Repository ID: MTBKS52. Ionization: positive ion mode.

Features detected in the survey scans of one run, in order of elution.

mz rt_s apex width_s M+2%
665.402 855 2.7e1 4 -
814.394 855 8.2e1 7 -
832.298 855 2.8e1 3 -
717.407 856 2.5e1 5 -
261.220 856 2.4e1 3 -
415.234 856 2.3e1 3 -
140.997 856 3.5e1 4 -
551.412 857 7.5e1 3 -
764.378 857 5.6e1 3 -
1249.654 857 5.0e1 7 78
513.393 857 4.6e1 6 -
434.253 857 3.4e1 4 -
562.320 857 2.7e1 5 -
625.320 857 7.4e1 9 -
352.318 857 6.0e1 5 -
245.228 857 5.9e1 3 -
317.211 857 5.3e1 5 -
561.328 857 5.0e1 5 -
269.174 857 4.8e1 4 -
770.382 857 4.2e1 5 -
365.243 857 3.5e1 3 -
254.090 857 2.9e1 5 -
312.255 857 2.8e1 3 -
355.283 858 9.1e1 5 -
167.105 858 3.9e1 5 -
186.980 858 2.8e1 6 -
115.965 858 2.7e1 22 -
695.444 858 2.4e1 3 -
573.394 858 8.8e1 5 -
466.262 858 8.8e1 6 -
597.391 858 6.0e1 6 -
245.224 858 5.1e1 5 -
181.122 858 4.3e1 5 -
291.201 858 3.1e1 4 -
383.254 859 8.8e1 6 -
598.399 859 4.7e1 4 -
660.442 859 3.3e1 4 -
547.393 859 2.4e1 4 -
632.408 859 2.3e1 6 -
381.235 859 2.3e1 3 -
